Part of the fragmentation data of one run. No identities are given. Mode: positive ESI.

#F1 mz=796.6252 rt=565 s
mz,intensity
104.0746,4
184.0510,100
185.0542,5
796.6241,8

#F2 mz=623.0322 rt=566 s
mz,intensity
289.9295,6
290.9135,4
331.9418,11
351.9500,8
353.9456,4
371.2096,5
393.9622,20
413.9698,13
415.9645,12
455.9832,18
457.9763,5
475.9888,19
477.9843,31
540.0032,80
541.0052,8
558.0139,30
623.0320,100

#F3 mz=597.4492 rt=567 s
mz,intensity
121.0720,1
131.0575,1
145.0738,1
150.0387,1
161.1077,1
163.0481,1
203.0859,1
219.0804,1
323.1862,1
338.1674,1
339.1819,7
340.1834,3
341.1983,29
342.2015,6
343.2117,4
344.2117,1
488.2992,1
506.3148,2
594.4217,2
595.4355,21
595.5450,1
597.4482,100

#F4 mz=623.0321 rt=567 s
mz,intensity
269.9217,4
289.9307,5
291.9262,4
311.9348,4
331.9433,10
351.9501,8
353.9458,4
371.2104,9
393.9632,20
413.9691,14
415.9651,13
455.9828,16
457.9791,6
475.9904,19
477.9843,32
540.0038,87
541.0074,9
558.0154,31
623.0317,100

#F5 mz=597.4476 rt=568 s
mz,intensity
147.0909,1
163.0503,1
171.0927,1
203.0846,1
339.1836,5
339.2886,1
340.1889,1
341.1982,29
342.2024,5
343.2120,7
344.2188,1
345.2286,1
594.4171,1
595.4356,13
597.4482,100

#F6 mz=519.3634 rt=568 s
mz,intensity
237.1294,5
280.2473,1
295.1027,3
407.2332,22
408.2376,5
409.2441,1
475.3358,1
500.4770,2
501.4836,1
517.3837,45
519.3623,100

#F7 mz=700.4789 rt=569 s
mz,intensity
119.0536,1
147.0918,2
228.1195,2
246.1314,3
256.1145,4
274.1311,5
292.1397,2
302.1227,4
320.1386,18
321.1412,2
369.0999,2
416.1974,2
445.2493,2
528.3280,10
529.3300,3
530.3274,2
588.3508,6
589.3580,2
629.4630,2
630.4556,2
639.4156,1
640.4545,14
641.4607,5
642.4618,2
697.5040,5
697.5339,5
698.5023,3
700.4789,100

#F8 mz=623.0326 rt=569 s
mz,intensity
287.9334,4
289.9286,5
291.9248,4
331.9436,12
333.9375,5
351.9496,9
353.9456,4
369.1949,5
373.9546,4
393.9625,20
395.9591,4
413.9707,12
415.9655,13
455.9825,17
457.9792,5
475.9889,20
477.9847,36
540.0034,87
541.0068,9
558.0153,28
559.0169,4
623.0328,100

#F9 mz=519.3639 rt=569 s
mz,intensity
237.1282,9
407.2338,7
475.3383,3
500.4767,3
517.3833,100
519.3630,41

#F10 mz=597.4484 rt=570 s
mz,intensity
84.0438,2
105.0373,2
119.0594,2
133.0724,2
161.1083,2
171.0935,2
173.1063,3
175.0866,2
183.0920,2
317.1984,2
319.2169,2
323.1884,4
324.1909,2
325.1982,2
338.1714,2
339.1830,30
340.1833,5
341.1973,31
342.2000,11
343.2119,13
344.2162,5
345.2329,2
429.3287,2
551.4387,2
580.5684,2
594.4214,5
595.4339,65
597.4474,100

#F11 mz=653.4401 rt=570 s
mz,intensity
175.0875,2
207.0788,1
276.2533,2
293.1730,3
334.2999,2
337.1666,54
338.1691,10
339.1750,2
353.1986,3
355.1825,1
397.1910,65
398.1943,14
399.2043,4
514.4949,4
532.5051,4
593.4166,15
594.4196,7
595.4257,2
597.4526,2
650.5398,2
653.4391,100

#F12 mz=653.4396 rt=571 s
mz,intensity
175.0887,2
207.0784,4
211.1275,2
276.2541,3
293.1746,4
337.1666,67
338.1705,19
339.1768,2
353.1981,4
355.1783,2
397.1906,82
398.1940,22
399.2029,6
514.4955,4
532.5038,4
593.4172,18
594.4205,8
595.4267,2
653.4392,100

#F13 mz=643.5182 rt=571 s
mz,intensity
95.0520,4
97.0680,3
119.0554,3
126.0024,3
133.0727,3
245.2102,6
256.2474,4
262.2372,64
263.2409,15
264.2522,6
280.2485,24
281.2534,6
334.3000,5
339.1822,5
341.1978,12
342.2011,3
357.1951,5
500.4791,96
501.4827,36
502.4894,13
518.4903,100
519.4934,37
520.5010,14
521.5106,4
625.5051,4
640.4493,7
640.9501,4
641.4407,11

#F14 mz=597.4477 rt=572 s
mz,intensity
107.0537,3
109.0704,2
121.0714,2
133.0728,4
143.0612,3
145.0753,2
147.0879,2
159.0920,2
171.0921,3
173.1126,3
175.1244,3
215.1255,3
319.2147,6
323.1876,31
324.1931,5
325.1897,2
339.1813,31
340.1867,9
341.1971,55
342.2032,14
343.2132,16
344.2120,3
345.2330,3
355.2183,2
579.4393,2
594.4154,8
595.4360,68
597.4477,100

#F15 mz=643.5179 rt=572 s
mz,intensity
95.0517,4
97.0665,3
109.0707,4
133.0729,4
245.2102,4
256.2493,4
262.2375,72
263.2395,13
264.2509,7
280.2496,27
281.2514,5
334.3004,3
339.1805,10
340.1854,3
341.1961,9
355.1789,10
385.1899,3
500.4791,100
501.4808,39
502.4926,13
503.4971,3
518.4897,96
519.4935,36
520.5043,14
521.5096,3
625.5097,4
640.4423,5
641.4354,14

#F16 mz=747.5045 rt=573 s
mz,intensity
86.0610,1
124.9696,1
175.1260,1
184.0510,22
185.0537,2
239.2195,1
276.2574,1
313.2603,2
314.2650,1
353.2961,1
359.2550,1
377.2191,1
392.2781,1
475.3216,1
491.2582,6
492.2618,2
493.2770,1
495.2896,1
497.3056,14
498.3087,4
499.3141,1
546.5161,1
603.5370,2
604.5376,1
744.5861,1
745.5110,1
745.5889,2
747.5046,100

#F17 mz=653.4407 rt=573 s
mz,intensity
121.0712,9
273.1708,12
276.2546,23
291.1792,16
334.3011,14
336.3123,15
337.1675,50
338.1697,10
339.1824,22
395.1741,16
397.1911,78
398.1962,14
399.2080,48
400.2078,13
514.4991,28
515.4978,10
517.4178,12
532.5068,33
593.4119,17
595.4367,42
596.4334,11
597.4496,11
650.4676,9
650.5364,18
651.4177,9
651.4602,15
651.5290,9
653.4399,100

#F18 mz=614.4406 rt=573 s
mz,intensity
84.9933,5
109.0674,2
144.0758,2
147.0890,3
159.0914,2
177.1406,3
195.1516,2
199.1262,3
249.1310,3
297.1926,8
298.1972,3
339.1812,4
340.1862,2
355.1776,5
355.2113,5
356.1794,2
356.2857,3
357.1936,28
358.1974,7
359.2073,7
390.1806,7
502.3113,22
503.3130,7
555.4047,3
611.4304,27
612.4272,12
612.5181,41
614.4400,100

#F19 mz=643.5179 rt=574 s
mz,intensity
81.0335,4
95.0513,4
107.0538,3
119.0557,3
126.0017,4
133.0729,4
245.2100,3
256.2491,4
262.2377,75
263.2402,15
264.2528,9
280.2495,28
281.2534,6
334.3004,5
337.1660,6
339.1817,3
355.1768,6
500.4791,100
501.4829,47
502.4913,16
518.4900,96
519.4927,40
520.5018,23
521.5098,4
625.5074,4
626.5098,3
640.4556,3
641.4328,14

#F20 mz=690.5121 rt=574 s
mz,intensity
152.0435,1
275.1802,1
374.2943,14
375.2979,4
376.3087,1
438.2949,31
439.2974,10
440.2942,2
469.3985,1
555.4766,1
556.4741,1
610.5195,1
626.5126,27
627.5159,13
628.5186,3
629.5200,1
675.4921,1
687.4832,4
687.5408,1
688.4893,2
688.5480,1
690.5114,100

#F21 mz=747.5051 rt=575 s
mz,intensity
124.9700,1
184.0509,43
185.0564,1
239.2194,1
243.0672,1
313.2609,2
353.2948,3
354.2991,1
359.2488,1
371.1718,1
383.3621,1
389.1873,1
392.2833,1
491.2603,7
492.2626,2
493.2681,1
497.3052,14
498.3033,4
603.5352,4
604.5243,2
688.5465,1
690.5079,4
691.5113,2
744.5035,2
744.5929,4
745.4955,2
745.5877,3
747.5040,100

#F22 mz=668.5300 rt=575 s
mz,intensity
90.0018,2
108.0165,18
129.9745,2
147.9871,11
261.0929,5
334.3013,7
352.3109,100
353.3138,27
354.3169,3
398.2997,6
399.3043,2
416.3125,34
417.3165,9
540.4736,10
541.4772,4
558.4842,9
559.4874,4
665.5016,12
666.5052,7
668.5238,3

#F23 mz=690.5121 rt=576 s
mz,intensity
152.0425,1
169.9703,2
275.1836,2
374.2955,21
375.2963,5
376.3086,3
423.2691,1
438.2956,47
439.2985,11
440.2982,3
555.4730,1
566.5520,1
626.5124,35
627.5164,14
628.5217,2
687.4817,8
688.4863,3
690.5109,100

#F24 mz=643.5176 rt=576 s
mz,intensity
95.0510,5
126.0014,4
133.0728,5
245.2089,5
256.2482,4
262.2372,70
263.2400,12
264.2517,11
280.2487,27
281.2524,6
334.3005,6
341.1988,3
355.1790,9
356.1848,3
387.2053,3
500.4785,99
501.4817,39
502.4910,17
503.4943,6
518.4897,100
519.4928,43
520.5027,21
521.5093,5
522.5161,3
625.5064,5
640.4393,4
640.4899,4
641.4271,15

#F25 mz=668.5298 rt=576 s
mz,intensity
84.9940,3
90.0030,4
108.0164,24
129.9742,7
135.0900,3
147.9870,37
261.0945,18
262.0979,3
284.7992,3
334.3008,8
352.3113,100
353.3138,35
388.1989,3
398.2981,4
413.2259,3
416.3112,26
417.3150,11
540.4727,30
541.4739,11
542.4859,6
558.4843,30
559.4874,15
560.4917,6
611.4689,3
622.0267,8
665.5035,33
666.5034,18
666.5652,5

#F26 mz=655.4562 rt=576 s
mz,intensity
276.2550,5
277.2570,3
334.3014,5
337.1661,20
338.1713,6
339.1821,19
340.1852,4
341.2002,3
371.2301,3
397.1906,25
398.1937,6
399.2084,20
400.2108,7
401.2213,3
514.4942,11
515.5048,2
532.5043,11
533.5089,3
593.4191,7
594.4207,3
595.4334,5
596.4366,4
597.4496,4
653.4412,51
653.4968,100
655.4556,37

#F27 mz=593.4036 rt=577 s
mz,intensity
147.0927,6
159.0906,7
199.1226,6
207.0429,12
223.1134,5
305.1236,36
310.2986,11
323.1849,16
337.1654,36
339.1831,100
340.1834,11
341.1967,52
342.2037,5
367.1812,8
407.2748,6
419.2634,11
420.2753,7
489.3499,36
490.3539,13
497.2789,10
561.3712,31
562.3785,14
577.4327,5
590.3943,8
590.4859,5
591.4005,16
591.4588,12
591.5600,7

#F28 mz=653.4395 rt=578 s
mz,intensity
84.9934,4
133.0730,4
276.2561,5
293.1744,5
297.1763,3
334.2992,9
337.1664,63
338.1706,15
339.1816,9
341.2001,4
353.1960,6
371.2349,5
395.1781,3
397.1913,81
398.1977,19
399.2080,8
400.2086,4
514.4913,12
532.5048,15
593.4208,19
594.4174,9
595.4327,6
597.4444,6
650.4427,3
650.5292,7
651.4340,4
651.4664,5
653.4397,100

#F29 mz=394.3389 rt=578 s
mz,intensity
90.9441,2
93.0374,1
95.0500,1
105.0384,1
109.0695,1
121.0669,1
134.0679,23
135.0723,2
149.0730,1
157.0751,2
173.1180,1
183.1014,1
197.1129,1
210.1273,1
216.0081,1
322.2450,3
323.2469,8
355.1828,2
377.2968,2
392.2080,1
394.3399,100

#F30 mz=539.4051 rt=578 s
mz,intensity
93.0358,1
105.0378,1
107.0529,1
109.0683,1
119.0539,1
121.0722,1
133.0739,1
145.0761,1
147.0892,1
157.0776,1
159.0929,1
171.0935,1
173.1094,1
185.1099,1
199.1279,1
211.1265,1
223.1296,1
225.1461,1
264.2532,1
265.1805,1
282.2658,2
283.1524,19
283.1902,1
284.1551,4
499.2674,1
536.6107,3
537.6161,1
539.4048,100

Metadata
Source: Sarcophyton glaucum
Mass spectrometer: maXis
Run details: genotype: clade F; latitude and longitude as deposited: 7.18 N, 134.36 E; extract: dichloromethane-methanol (1:1); method: C18 reverse phase, ESI positive, maXis; material: soft coral tissue, dried
Data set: Sarcophyton coral samples from Palau
